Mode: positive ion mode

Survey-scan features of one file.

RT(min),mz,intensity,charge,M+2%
2.33,309.154,4.5e3,-,-
2.33,369.214,3.9e3,-,-
2.33,463.728,3.9e3,-,-
2.33,193.521,3.7e3,-,-
2.34,115.055,2.5e4,-,-
2.34,235.671,2.0e4,-,-
2.34,130.064,1.7e4,-,-
2.34,142.065,1.7e4,-,-
2.34,244.165,1.6e4,-,-
2.34,243.044,1.2e4,-,-
2.34,329.193,1.0e4,3,-
2.34,306.038,1.0e4,-,-
2.34,373.001,9.7e3,-,-
2.34,302.081,8.5e3,-,-
2.34,664.972,8.2e3,3,-
2.34,284.071,8.2e3,-,-
2.34,492.315,7.1e3,-,-
2.34,160.076,7.0e3,-,-
2.34,460.921,6.8e3,3,-
2.34,357.247,6.8e3,-,-
2.34,573.037,4.4e3,-,-
2.34,418.225,4.2e3,-,-
2.34,341.012,4.1e3,-,-
2.34,631.823,4.0e3,2,-
2.34,91.053,3.9e3,-,-
2.34,514.301,3.7e3,-,-
2.34,435.237,9.8e3,-,-
2.34,365.182,7.5e3,-,-
2.34,622.325,7.3e3,-,-
2.34,622.075,6.4e3,2,-
2.34,199.185,6.3e3,-,-
2.34,493.287,6.3e3,2,-
2.34,572.786,4.3e3,2,-
2.34,498.977,4.1e3,2,-
2.34,498.064,4.0e3,-,-
2.34,391.012,3.7e3,-,-
2.35,692.369,6.9e3,1,-
2.35,261.143,5.6e3,-,-
2.35,389.201,5.5e3,-,-
2.35,499.233,4.3e3,-,-
2.35,590.310,6.2e3,-,-
2.35,389.205,5.6e3,-,-
2.35,346.691,3.7e3,-,-
2.36,416.245,2.2e4,2,-
2.36,453.207,7.9e3,2,-
2.36,805.339,7.5e3,1,-
2.36,466.229,5.9e3,-,-
2.36,487.261,5.8e3,2,-
2.36,366.189,5.3e3,3,-
2.36,258.182,4.8e3,-,-
2.36,548.771,3.6e3,-,-
2.37,279.092,7.4e3,-,-
2.37,422.146,6.4e3,2,-
2.37,600.283,3.6e3,3,-
2.37,386.628,2.5e4,2,-
2.37,405.603,5.1e3,2,-
2.37,488.576,4.2e3,3,-
2.37,456.476,3.7e3,-,-
2.38,543.316,2.3e4,1,-
2.38,410.226,1.3e4,2,-
2.38,370.665,7.1e3,-,-
2.38,239.966,6.4e3,-,-
2.38,335.854,4.9e3,-,-
2.38,366.684,4.8e3,-,-
2.38,475.250,4.8e3,-,-
2.38,221.169,4.7e3,-,-
2.38,373.706,4.4e3,-,-
2.38,367.657,3.8e3,-,-
2.38,441.331,9.2e3,-,-
2.38,379.634,5.5e3,-,-
2.38,558.278,5.2e3,3,-
2.38,718.047,4.1e3,3,-
2.38,661.305,3.9e3,-,-
2.38,633.329,3.6e3,3,-
2.39,577.259,1.7e4,1,-
2.39,682.038,7.5e3,3,-
2.39,386.877,4.1e3,-,-
2.39,534.288,1.0e4,3,-
2.39,281.113,8.5e3,-,-
2.39,358.208,6.5e3,-,-
2.39,400.971,5.6e3,2,-
2.40,438.256,1.2e4,2,-
2.40,460.274,8.7e3,-,-
2.40,257.975,8.0e3,-,-
2.40,292.507,4.1e3,3,-
2.40,690.277,3.6e3,-,-
2.40,873.511,9.8e3,1,-
2.40,692.042,9.6e3,3,-
2.40,448.251,8.5e3,-,-
2.40,456.233,6.4e3,2,-
2.40,459.243,6.3e3,2,-
2.40,748.336,4.4e3,-,-
2.40,304.490,4.0e3,3,-
2.40,310.197,3.8e3,3,-
2.41,576.794,3.9e3,-,-
2.41,488.727,1.6e4,2,-
2.41,276.181,6.7e3,-,-
2.41,448.747,6.7e3,-,-
2.41,338.802,3.9e3,-,-
2.41,590.299,3.8e3,2,-
2.42,261.143,2.0e4,-,-
2.42,430.302,5.3e3,-,-
2.42,332.180,4.7e3,-,-
2.42,442.560,2.2e4,3,-
2.42,437.568,8.3e3,3,-
2.42,655.852,7.3e3,2,-
2.42,390.189,5.4e3,-,-
2.42,118.122,4.6e3,-,-
2.42,389.543,4.5e3,-,-
2.42,663.338,4.4e3,2,-
2.42,329.695,4.4e3,-,-
2.42,596.321,4.1e3,-,-
2.43,718.306,8.3e3,-,-
2.43,362.188,7.3e3,-,-
2.43,239.969,6.5e3,-,-
2.43,416.287,6.1e3,-,-
2.43,586.394,5.8e3,-,-
2.43,378.631,5.4e3,2,-
2.43,373.697,1.1e4,2,-
2.43,293.700,9.3e3,2,-
2.43,362.194,7.3e3,-,-
2.43,464.570,6.0e3,3,-
2.43,540.797,4.5e3,-,-
2.43,317.217,4.4e3,-,-
2.43,505.275,3.9e3,3,-
2.43,572.291,3.8e3,3,-
2.44,475.917,1.7e4,3,-
2.44,283.175,1.3e4,-,-
2.44,533.865,7.7e3,-,-
2.44,429.251,6.1e3,-,-
2.44,713.371,5.7e3,2,-
2.44,666.828,5.6e3,2,-
2.44,533.664,5.1e3,-,-
2.44,288.169,4.9e3,2,-
2.44,534.266,4.3e3,-,-
2.44,375.222,4.1e3,-,-
2.44,298.039,3.5e3,-,-
2.44,305.158,2.4e4,1,-
2.44,667.078,7.3e3,-,-
2.44,527.784,6.1e3,2,-
2.44,295.181,5.8e3,2,-
2.44,534.065,5.8e3,-,-
2.44,549.756,4.1e3,2,-
2.44,371.160,4.1e3,-,-
2.45,517.300,1.9e4,1,-
2.45,155.154,1.7e4,1,-
2.45,586.290,7.0e3,2,-
2.45,703.363,6.2e3,1,-
2.45,372.710,6.1e3,-,-
2.45,373.225,5.0e3,-,-
2.45,619.257,4.1e3,-,-
2.45,447.679,3.8e3,-,-
2.45,236.070,3.7e3,-,-
2.45,359.228,1.0e4,-,-
2.45,278.126,8.3e3,-,-
2.45,372.458,7.0e3,-,-
2.45,496.274,6.8e3,3,-
2.45,361.676,6.4e3,-,-
2.45,316.211,5.4e3,-,-
2.45,412.167,4.4e3,-,-
2.45,416.535,4.2e3,-,-
2.45,539.278,3.8e3,-,-
2.45,573.291,3.6e3,-,-
2.46,403.887,1.6e4,3,-
2.46,605.326,1.3e4,2,-
2.46,526.935,4.7e3,3,-
2.46,622.312,6.4e3,2,-
2.46,244.657,3.6e3,-,-
2.47,398.239,1.0e4,2,-
2.47,506.267,9.0e3,2,-
2.47,434.875,8.0e3,3,-
2.47,651.807,7.1e3,2,-
2.47,456.000,6.4e3,-,-
2.47,328.699,4.8e3,-,-
2.47,399.233,4.6e3,-,-
2.47,405.418,4.2e3,-,-
2.47,447.524,3.7e3,3,-
2.48,506.516,1.0e4,2,-
2.48,405.214,5.6e3,-,-
2.48,491.756,4.9e3,2,-
2.48,469.774,4.8e3,2,-
2.48,675.021,4.2e3,3,-
2.48,288.173,4.0e3,-,-
2.48,547.950,3.7e3,3,-
2.48,691.364,3.6e3,2,-
2.48,470.720,3.6e3,-,-
2.48,430.885,1.6e4,3,-
2.48,458.582,1.5e4,3,-
2.48,301.119,1.1e4,-,-
2.48,645.825,6.6e3,2,-
2.48,461.248,5.7e3,3,-
2.48,471.535,3.8e3,-,-
2.49,333.878,1.6e4,3,-
2.49,500.311,1.0e4,2,-
2.49,687.324,8.9e3,2,-
2.49,683.297,8.1e3,1,-
2.49,361.130,5.1e3,-,-
2.49,477.561,1.2e4,3,-
2.49,424.896,8.8e3,3,-
2.49,415.256,5.9e3,-,-
